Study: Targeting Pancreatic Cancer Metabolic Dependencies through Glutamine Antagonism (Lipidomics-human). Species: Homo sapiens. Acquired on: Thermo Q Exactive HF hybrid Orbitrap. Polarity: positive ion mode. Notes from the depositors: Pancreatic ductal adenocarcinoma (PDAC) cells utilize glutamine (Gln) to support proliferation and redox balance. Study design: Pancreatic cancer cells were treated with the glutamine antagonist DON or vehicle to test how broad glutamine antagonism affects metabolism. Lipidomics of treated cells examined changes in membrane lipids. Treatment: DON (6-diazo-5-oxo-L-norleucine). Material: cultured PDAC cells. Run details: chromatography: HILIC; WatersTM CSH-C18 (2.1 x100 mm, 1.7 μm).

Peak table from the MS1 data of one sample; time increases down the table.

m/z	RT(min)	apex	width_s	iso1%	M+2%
119.086	2.75	1.7e5	19	-	-
77.775	2.75	1.7e5	28	-	-
77.763	2.75	1.7e5	19	-	-
221.117	2.75	1.5e5	21	-	-
302.232	2.75	1.3e5	19	-	-
286.180	2.75	1.3e5	26	-	-
283.118	2.75	1.3e5	14	-	-
109.102	2.75	1.2e5	32	-	-
209.117	2.75	1.0e5	14	-	-
380.233	2.75	1.0e5	15	-	-
415.211	2.75	9.7e4	12	-	-
404.353	2.75	9.3e4	12	-	-
123.117	2.75	8.5e4	21	-	-
524.298	2.75	8.4e4	17	-	-
135.117	2.75	8.0e4	17	-	-
193.139	2.75	7.9e4	16	-	-
246.098	2.75	7.6e4	10	-	-
262.144	2.75	7.5e4	13	-	-
131.086	2.75	7.5e4	15	-	-
412.180	2.75	6.9e4	12	-	-
314.248	2.78	1.9e5	21	-	-
121.445	2.78	1.6e5	24	-	-
246.149	2.78	1.5e5	16	-	-
121.490	2.78	1.4e5	6	-	-
293.114	2.78	1.4e5	17	-	-
485.358	2.78	1.2e5	21	-	-
244.227	2.78	1.2e5	15	-	-
409.162	2.78	1.1e5	18	-	-
290.009	2.78	1.1e5	18	-	-
385.987	2.78	1.1e5	19	-	-
249.171	2.78	1.0e5	12	-	-
512.243	2.78	9.6e4	21	-	-
102.092	2.78	9.0e4	37	-	-
292.202	2.78	7.3e4	10	-	-
260.165	2.78	6.9e4	12	-	-
265.107	2.78	6.9e4	18	-	-
194.140	2.81	2.0e5	10	-	-
199.181	2.81	1.7e5	14	-	-
77.731	2.81	1.6e5	20	-	-
508.376	2.81	1.6e5	19	-	-
155.154	2.81	1.2e5	10	-	-
291.185	2.81	1.2e5	16	-	-
524.371	2.81	1.2e5	16	-	-
267.186	2.81	1.2e5	15	-	-
103.055	2.81	1.1e5	19	-	-
293.165	2.81	9.1e4	16	-	-
314.138	2.81	7.8e4	19	-	-
347.212	2.81	7.5e4	17	-	-
319.226	2.81	6.3e4	10	-	-
158.154	2.84	1.4e5	24	-	-
387.314	2.84	1.4e5	15	-	-
314.175	2.84	1.3e5	12	-	-
434.244	2.84	1.1e5	18	-	-
300.381	2.84	1.0e5	23	-	-
121.101	2.84	8.1e4	22	-	-
218.067	2.84	7.9e4	10	-	-
214.180	2.84	7.7e4	19	-	-
243.127	2.84	7.6e4	14	-	-
163.075	2.84	6.1e4	15	-	-
327.337	2.86	1.3e5	22	-	-
331.324	2.86	1.0e5	8	-	-
310.104	2.86	9.5e4	11	-	-
172.170	2.86	9.0e4	12	-	-
482.324	2.86	8.8e4	15	-	-
276.138	2.86	6.9e4	8	-	-
259.982	2.86	6.5e4	19	-	-
228.138	2.86	6.3e4	12	-	-
225.257	2.89	1.8e5	9	-	-
364.190	2.89	1.8e5	35	-	-
319.180	2.89	1.2e5	17	-	-
207.159	2.89	1.1e5	12	-	-
226.193	2.89	9.0e4	12	-	-
162.091	2.89	7.4e4	8	-	-
498.346	2.89	5.6e4	13	-	-
358.980	2.92	1.9e5	29	-	-
259.152	2.92	1.8e5	17	-	-
332.085	2.92	1.0e5	11	-	-
178.036	2.92	1.0e5	11	-	-
86.007	2.92	9.1e4	16	-	-
149.060	2.92	8.4e4	12	-	-
400.284	2.92	6.9e4	18	-	-
449.385	2.92	6.4e4	8	-	-
261.072	2.92	5.3e4	8	-	-
258.116	2.92	5.1e4	17	-	-
232.133	2.92	4.4e4	12	-	-
480.344	2.94	9.0e4	19	-	-
311.175	2.94	7.1e4	18	-	-
220.133	2.94	6.7e4	17	-	-
325.222	2.94	4.7e4	13	-	-
464.313	2.94	4.4e4	7	-	-
262.123	2.94	4.3e4	14	-	-
438.297	2.97	1.6e5	19	-	-
225.135	2.97	1.6e5	14	-	-
361.985	2.97	1.5e5	37	-	-
270.112	2.97	1.4e5	13	-	-
454.292	2.97	9.8e4	14	-	-
207.989	2.97	7.9e4	11	-	-
206.118	2.97	7.3e4	12	-	-
204.105	2.97	5.3e4	7	-	-
510.391	2.97	5.3e4	11	-	-
